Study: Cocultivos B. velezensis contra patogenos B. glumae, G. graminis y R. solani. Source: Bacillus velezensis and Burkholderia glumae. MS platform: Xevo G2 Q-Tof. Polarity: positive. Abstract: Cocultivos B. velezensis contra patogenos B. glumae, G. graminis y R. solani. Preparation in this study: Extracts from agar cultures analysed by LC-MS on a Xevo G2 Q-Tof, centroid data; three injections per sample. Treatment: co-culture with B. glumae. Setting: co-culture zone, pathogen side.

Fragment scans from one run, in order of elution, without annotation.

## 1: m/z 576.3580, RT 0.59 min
Peak|mass|intensity
1|110.074|100
2|183.153|99
3|223.158|74
4|178.138|62
5|116.072|44
6|211.149|36
7|251.153|30
8|70.068|16
9|224.159|13
10|229.159|10
11|197.175|10
12|156.143|9
13|111.075|9
14|206.127|7

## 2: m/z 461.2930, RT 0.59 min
Peak|mass|intensity
1|110.074|100
2|223.160|30
3|178.138|27
4|236.124|5
5|138.069|5
6|95.062|5
7|111.081|4
8|224.162|4
9|83.065|4
10|93.050|4
11|251.155|4
12|179.141|4
13|183.153|3
14|330.193|3

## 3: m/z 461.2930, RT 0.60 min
Peak|mass|intensity
1|110.075|100
2|178.136|35
3|90.979|27
4|223.160|14
5|95.064|12
6|234.127|7
7|83.066|6
8|93.045|6
9|111.073|6
10|93.054|5
11|257.104|5
12|302.206|4
13|86.105|4
14|153.836|4

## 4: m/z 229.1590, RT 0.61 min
Peak|mass|intensity
1|70.068|100
2|86.099|53
3|145.078|27
4|72.086|13
5|142.072|13
6|81.047|12
7|136.060|11
8|108.082|10
9|183.095|9
10|116.052|9
11|68.053|8
12|188.132|8
13|204.011|7
14|125.069|7

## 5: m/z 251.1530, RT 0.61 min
Peak|mass|intensity
1|110.074|100
2|93.048|29
3|83.063|23
4|81.047|10
5|82.055|9
6|178.138|8
7|95.063|7
8|195.118|7
9|125.074|6
10|111.076|6
11|167.120|5
12|98.063|5
13|86.101|3
14|94.055|2

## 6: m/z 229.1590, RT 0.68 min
Peak|mass|intensity
1|86.098|100
2|70.068|83
3|144.083|23
4|81.050|18
5|108.059|16
6|69.076|14
7|95.064|11
8|120.079|11
9|136.050|11
10|214.057|11
11|131.070|11
12|147.074|10
13|197.133|9
14|169.083|9

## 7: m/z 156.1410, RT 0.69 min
Peak|mass|intensity
1|81.047|100
2|130.068|16
3|138.071|11
4|82.050|4
5|70.068|4
6|115.058|4
7|143.075|3
8|103.057|2

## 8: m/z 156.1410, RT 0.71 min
Peak|mass|intensity
1|81.047|100
2|130.067|26
3|138.070|15
4|115.057|8
5|82.049|6
6|143.077|5
7|70.068|4
8|90.046|3
9|129.060|2
10|117.059|2
11|106.039|2

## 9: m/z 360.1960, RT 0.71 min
Peak|mass|intensity
1|70.068|100
2|142.124|64
3|229.156|20
4|104.055|14
5|157.148|13
6|263.144|10
7|71.070|9
8|98.067|8
9|152.150|8
10|90.978|7
11|147.091|7
12|114.091|6
13|124.118|6
14|181.103|6

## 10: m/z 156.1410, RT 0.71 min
Peak|mass|intensity
1|81.048|100
2|130.069|23
3|138.070|13
4|70.068|9
5|115.057|7
6|82.050|5
7|143.077|4
8|117.059|3
9|132.084|2

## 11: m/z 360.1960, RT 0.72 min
Peak|mass|intensity
1|70.068|100
2|142.126|84
3|104.054|24
4|124.115|10
5|229.160|10
6|120.083|9
7|86.099|8
8|93.055|6
9|144.037|5
10|97.080|5
11|255.203|5
12|90.980|5
13|166.117|4
14|84.042|4

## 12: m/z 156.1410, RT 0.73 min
Peak|mass|intensity
1|81.047|100
2|130.068|22
3|138.069|15
4|70.067|10
5|115.058|7
6|103.055|4
7|106.043|3
8|143.075|3
9|117.063|3
10|142.064|3
11|128.053|2

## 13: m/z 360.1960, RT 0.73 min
Peak|mass|intensity
1|70.068|100
2|142.126|63
3|104.055|18
4|229.160|13
5|143.128|10
6|98.062|8
7|124.116|7
8|157.143|5
9|156.140|5
10|110.084|4
11|211.151|4
12|178.119|4
13|147.086|4
14|86.101|4

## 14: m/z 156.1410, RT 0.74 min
Peak|mass|intensity
1|81.048|100
2|130.067|26
3|70.068|13
4|138.070|13
5|115.055|5
6|143.078|4
7|117.061|4
8|103.055|4
9|95.066|3
10|139.075|2
11|82.052|2

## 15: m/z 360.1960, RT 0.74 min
Peak|mass|intensity
1|70.068|100
2|142.125|80
3|229.161|14
4|161.108|10
5|104.053|9
6|85.085|9
7|98.064|8
8|138.123|7
9|125.078|7
10|169.138|6
11|211.152|6
12|110.082|6
13|183.152|6
14|251.139|6

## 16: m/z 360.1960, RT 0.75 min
Peak|mass|intensity
1|142.126|100
2|70.068|70
3|104.055|21
4|229.156|16
5|120.082|10
6|156.145|9
7|163.120|7
8|124.115|7
9|256.212|6
10|263.142|5
11|181.097|5
12|249.064|4
13|230.156|4
14|86.098|4

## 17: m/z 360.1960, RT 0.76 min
Peak|mass|intensity
1|70.068|100
2|142.125|60
3|104.053|13
4|143.128|12
5|110.076|8
6|86.100|6
7|228.071|6
8|105.060|5
9|217.057|5
10|229.157|5
11|181.102|5
12|167.983|5
13|161.106|4
14|106.073|4

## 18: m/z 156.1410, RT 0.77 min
Peak|mass|intensity
1|130.069|100
2|115.058|33
3|138.068|19
4|143.077|12
5|128.059|12
6|117.063|12
7|108.082|8
8|103.058|7
9|98.101|5
10|139.074|5
11|83.072|5
12|91.054|5
13|94.066|5
14|95.068|5

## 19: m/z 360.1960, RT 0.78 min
Peak|mass|intensity
1|70.068|100
2|142.126|48
3|229.158|21
4|104.059|11
5|110.074|11
6|71.066|8
7|263.138|8
8|98.063|8
9|190.130|8
10|175.125|8
11|211.149|7
12|138.072|6
13|126.054|6
14|120.084|5

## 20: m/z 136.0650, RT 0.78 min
Peak|mass|intensity
1|119.038|100
2|110.037|38
3|92.027|31
4|94.043|19
5|82.043|13
6|136.063|5
7|65.017|5
8|67.032|4
9|120.024|3
10|91.055|3
11|108.082|2
12|120.041|2

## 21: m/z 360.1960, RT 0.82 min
Peak|mass|intensity
1|70.068|100
2|142.125|67
3|98.063|34
4|206.082|14
5|125.067|14
6|182.162|13
7|116.052|13
8|315.162|12
9|211.153|12
10|111.102|11
11|110.086|10
12|120.085|10
13|120.074|10
14|122.066|10

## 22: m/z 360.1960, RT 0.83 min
Peak|mass|intensity
1|142.123|100
2|70.067|67
3|334.236|14
4|120.079|13
5|110.076|12
6|174.131|12
7|219.050|11
8|253.148|9
9|160.985|9
10|127.087|8
11|275.159|7
12|103.060|7
13|229.159|7
14|260.144|6

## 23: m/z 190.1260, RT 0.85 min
Peak|mass|intensity
1|118.067|100
2|119.075|41
3|91.057|32
4|120.078|32
5|103.058|21
6|104.053|17
7|130.071|13
8|117.061|12
9|105.071|12
10|156.083|9
11|115.058|7
12|107.052|6
13|104.065|4
14|92.062|4

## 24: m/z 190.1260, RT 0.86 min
Peak|mass|intensity
1|118.068|100
2|119.074|52
3|91.057|33
4|103.059|23
5|120.082|12
6|105.074|10
7|130.068|10
8|156.083|7
9|129.069|6
10|152.052|5
11|92.062|5
12|143.074|5
13|104.051|5
14|77.042|4

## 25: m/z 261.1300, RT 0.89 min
Peak|mass|intensity
1|107.052|100
2|91.057|33
3|136.079|28
4|70.068|14
5|98.062|11
6|154.077|11
7|119.052|10
8|77.041|8
9|113.074|7
10|137.078|5
11|108.055|4
12|96.047|3
13|153.069|3
14|155.084|2

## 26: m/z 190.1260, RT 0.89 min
Peak|mass|intensity
1|118.069|100
2|119.076|29
3|91.056|26
4|130.069|20
5|77.040|13
6|117.062|12
7|120.085|11
8|128.061|11
9|156.088|8
10|115.059|8
11|103.058|8
12|104.060|7
13|129.070|6
14|105.075|6

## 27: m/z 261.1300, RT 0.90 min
Peak|mass|intensity
1|107.052|100
2|91.057|29
3|136.079|27
4|70.068|13
5|98.062|13
6|119.052|10
7|154.077|10
8|77.041|8
9|113.073|6
10|108.055|6
11|96.047|4
12|153.068|3
13|155.083|3
14|92.060|3

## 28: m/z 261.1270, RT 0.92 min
Peak|mass|intensity
1|107.052|100
2|91.057|30
3|136.079|28
4|70.068|15
5|98.062|12
6|154.076|11
7|119.053|11
8|77.041|9
9|113.074|7
10|108.055|6
11|96.047|4
12|153.070|4
13|137.078|4
14|155.084|4

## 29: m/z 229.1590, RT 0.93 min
Peak|mass|intensity
1|125.073|100
2|181.101|52
3|85.043|39
4|70.067|38
5|113.111|30
6|141.107|27
7|84.048|17
8|108.059|14
9|153.105|14
10|126.078|12
11|86.098|10
12|81.045|10
13|97.082|9
14|96.082|7

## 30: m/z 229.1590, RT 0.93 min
Peak|mass|intensity
1|125.073|100
2|181.101|41
3|85.042|23
4|70.068|21
5|113.111|20
6|84.047|11
7|153.106|10
8|182.103|9
9|96.082|7
10|126.077|6
11|81.044|6
12|141.104|6
13|108.057|6
14|98.062|6

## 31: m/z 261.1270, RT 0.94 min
Peak|mass|intensity
1|107.052|100
2|91.057|26
3|136.079|25
4|70.068|14
5|154.076|12
6|98.063|11
7|119.052|10
8|77.041|9
9|113.074|5
10|108.055|5
11|96.047|5
12|153.070|3
13|137.078|3
14|155.083|2

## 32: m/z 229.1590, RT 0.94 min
Peak|mass|intensity
1|125.073|100
2|181.101|45
3|70.068|31
4|85.042|18
5|113.111|15
6|153.105|13
7|84.047|13
8|141.107|10
9|86.098|7
10|81.046|7
11|98.064|6
12|96.084|6
13|97.080|5
14|91.057|4

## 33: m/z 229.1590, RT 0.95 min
Peak|mass|intensity
1|125.074|100
2|181.101|42
3|70.068|19
4|84.047|16
5|153.105|15
6|85.043|14
7|141.105|12
8|113.112|11
9|126.077|8
10|108.058|6
11|182.100|4
12|97.080|4
13|91.060|4
14|98.064|3

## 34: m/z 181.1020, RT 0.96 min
Peak|mass|intensity
1|125.073|100
2|70.068|67
3|181.098|16
4|84.047|11
5|98.063|10
6|126.077|9
7|80.053|6
8|153.107|5
9|68.053|5
10|135.095|5
11|86.097|4
12|123.091|3
13|121.079|3
14|165.103|3

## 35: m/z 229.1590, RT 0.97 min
Peak|mass|intensity
1|125.074|100
2|181.101|46
3|70.068|22
4|84.047|16
5|153.106|12
6|85.043|10
7|126.076|7
8|113.111|5
9|96.082|4
10|141.108|4
11|108.057|3
12|182.103|3
13|81.046|3
14|86.099|3

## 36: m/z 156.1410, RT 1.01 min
Peak|mass|intensity
1|70.067|100
2|82.069|57
3|86.064|54
4|87.072|36
5|98.099|29
6|96.084|20
7|143.072|17
8|81.073|17
9|115.058|17
10|130.071|15
11|72.048|14
12|58.070|12
13|99.097|10
14|89.041|10

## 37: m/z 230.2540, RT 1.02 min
Peak|mass|intensity
1|125.074|100
2|181.101|46
3|70.067|28
4|153.105|16
5|84.046|11
6|182.104|10
7|126.075|7
8|98.062|6
9|81.048|6
10|144.083|5
11|91.058|4
12|108.056|4
13|128.050|3
14|230.252|3

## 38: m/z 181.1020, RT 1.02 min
Peak|mass|intensity
1|125.074|100
2|70.068|67
3|181.102|18
4|84.047|15
5|98.061|7
6|126.076|6
7|153.108|5
8|80.053|4
9|122.088|4
10|71.069|3
11|121.078|3
12|97.079|3
13|108.083|3
14|68.052|3

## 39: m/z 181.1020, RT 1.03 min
Peak|mass|intensity
1|125.074|100
2|70.068|56
3|181.100|20
4|98.062|8
5|84.046|8
6|126.078|4
7|80.054|4
8|135.095|3
9|121.079|3
10|82.067|3
11|97.080|3
12|153.105|2

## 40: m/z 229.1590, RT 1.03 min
Peak|mass|intensity
1|125.074|100
2|181.101|45
3|70.068|28
4|84.047|10
5|153.105|9
6|182.102|6
7|113.107|5
8|126.077|5
9|98.062|4
10|85.041|4
11|141.106|2
12|97.078|2

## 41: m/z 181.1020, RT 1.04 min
Peak|mass|intensity
1|125.074|100
2|70.068|60
3|181.101|19
4|84.047|8
5|153.106|7
6|80.051|6
7|126.077|5
8|121.081|4
9|135.095|4
10|98.065|3
11|71.072|3
12|94.068|3
13|91.055|2
14|86.059|2

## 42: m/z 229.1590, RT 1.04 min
Peak|mass|intensity
1|125.073|100
2|181.100|47
3|70.068|22
4|84.047|9
5|153.105|8
6|126.077|5
7|182.103|4
8|98.060|4
9|85.042|3
10|82.068|3
11|103.055|2
12|113.110|2
13|212.238|2

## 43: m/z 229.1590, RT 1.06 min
Peak|mass|intensity
1|125.073|100
2|181.101|45
3|70.068|34
4|153.106|12
5|84.048|9
6|126.076|6
7|182.102|5
8|113.111|4
9|98.062|4
10|85.043|3
11|71.073|3
12|97.081|3
13|130.067|2
14|108.086|2

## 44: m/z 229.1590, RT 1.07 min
Peak|mass|intensity
1|125.074|100
2|181.101|42
3|70.068|29
4|84.047|10
5|85.041|8
6|153.105|8
7|126.077|7
8|182.104|7
9|97.081|5
10|141.103|4
11|86.099|4
12|113.110|4
13|91.055|4
14|144.084|3

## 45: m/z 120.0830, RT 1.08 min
Peak|mass|intensity
1|78.037|100
2|80.052|76
3|77.041|70
4|103.059|40
5|91.056|24
6|118.068|6
7|79.043|5
8|106.068|5
9|65.042|5
10|82.069|4
11|78.926|4
12|92.061|4
13|102.048|4
14|95.062|3

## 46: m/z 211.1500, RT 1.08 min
Peak|mass|intensity
1|70.068|100
2|98.062|58
3|138.130|43
4|154.077|38
5|86.099|29
6|153.069|12
7|85.042|7
8|114.094|6
9|72.047|5
10|125.074|5
11|84.083|5
12|137.074|5
13|139.134|4
14|82.069|4

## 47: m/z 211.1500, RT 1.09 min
Peak|mass|intensity
1|70.068|100
2|98.062|63
3|138.131|49
4|86.099|41
5|154.077|39
6|153.068|22
7|114.095|8
8|125.075|8
9|137.074|6
10|85.043|6
11|113.111|6
12|71.072|6
13|72.046|5
14|97.080|4

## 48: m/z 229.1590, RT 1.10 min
Peak|mass|intensity
1|125.073|100
2|181.101|52
3|70.068|27
4|153.107|16
5|84.046|11
6|174.133|8
7|98.061|5
8|126.074|4
9|144.082|4
10|158.102|3
11|85.042|3
12|97.076|3
13|132.084|3
14|118.066|2

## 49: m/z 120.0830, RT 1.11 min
Peak|mass|intensity
1|80.052|100
2|78.037|91
3|77.042|70
4|103.057|41
5|92.055|23
6|91.057|21
7|65.043|18
8|79.045|15
9|91.049|10
10|106.069|9
11|120.082|7
12|102.051|7
13|118.065|3
14|94.043|3

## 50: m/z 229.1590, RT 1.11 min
Peak|mass|intensity
1|125.073|100
2|181.101|44
3|70.068|33
4|84.048|13
5|153.106|10
6|132.083|6
7|174.130|6
8|80.053|5
9|126.079|5
10|144.083|4
11|97.079|4
12|71.070|4
13|117.058|4
14|98.061|4

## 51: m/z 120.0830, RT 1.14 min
Peak|mass|intensity
1|77.041|100
2|65.041|47
3|78.037|46
4|91.057|37
5|103.056|35
6|80.052|29
7|92.053|29
8|105.044|18
9|102.050|12
10|51.026|12
11|118.063|11
12|107.063|7
13|93.057|7
14|104.065|5

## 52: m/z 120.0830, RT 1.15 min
Peak|mass|intensity
1|77.041|100
2|103.057|87
3|65.040|82
4|92.053|76
5|78.037|63
6|91.058|42
7|93.046|30
8|80.056|23
9|79.041|17
10|104.054|15
11|93.062|14
12|80.047|12
13|66.049|10
14|87.021|9

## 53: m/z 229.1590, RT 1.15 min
Peak|mass|intensity
1|125.074|100
2|181.099|84
3|70.069|31
4|158.095|20
5|132.084|19
6|174.133|16
7|142.126|15
8|144.084|12
9|130.069|11
10|126.077|10
11|153.105|9
12|91.044|8
13|117.062|7
14|118.069|7

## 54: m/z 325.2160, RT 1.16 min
Peak|mass|intensity
1|211.148|100
2|97.079|78
3|325.217|60
4|109.078|10
5|212.151|9
6|165.141|9
7|123.095|6
8|110.085|5
9|237.165|4
10|209.878|4
11|70.067|4
12|98.082|3
13|279.214|3
14|223.148|2

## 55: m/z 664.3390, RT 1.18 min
Peak|mass|intensity
1|551.253|100
2|664.337|48
3|408.193|36
4|454.200|25
5|552.256|25
6|307.130|7
7|382.178|7
8|409.198|6
9|455.205|6
10|495.263|5
11|436.189|4
12|550.264|4
13|285.123|3
14|535.256|3

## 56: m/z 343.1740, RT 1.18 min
Peak|mass|intensity
1|211.148|100
2|97.079|39
3|133.034|23
4|343.171|11
5|87.030|9
6|212.152|7
7|197.131|6
8|103.056|5
9|245.133|5
10|109.079|4
11|131.051|3
12|165.141|3
13|123.093|3
14|107.052|3

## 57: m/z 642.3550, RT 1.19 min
Peak|mass|intensity
1|100.078|100
2|170.085|74
3|229.158|43
4|142.090|7
5|217.137|6
6|171.088|5
7|101.082|5
8|70.068|4
9|245.134|3
10|267.141|3
11|230.160|2
12|82.068|2

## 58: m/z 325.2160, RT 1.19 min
Peak|mass|intensity
1|211.148|100
2|97.079|80
3|325.217|66
4|109.079|14
5|212.151|8
6|165.141|8
7|123.094|5
8|209.877|5
9|237.163|5
10|110.086|4
11|98.080|4
12|279.210|4
13|154.074|3
14|95.063|2

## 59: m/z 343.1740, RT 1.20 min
Peak|mass|intensity
1|211.147|100
2|97.079|50
3|133.034|21
4|87.029|11
5|343.174|8
6|212.152|8
7|109.079|6
8|245.132|6
9|103.057|5
10|153.068|5
11|197.132|5
12|105.001|4
13|98.082|3
14|85.031|3

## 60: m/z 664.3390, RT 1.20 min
Peak|mass|intensity
1|551.253|100
2|664.342|53
3|408.194|35
4|552.257|27
5|454.200|24
6|382.180|7
7|307.129|6
8|409.195|6
9|495.266|4
10|436.194|4
11|455.202|4
12|285.125|4
13|550.271|4
14|533.249|3
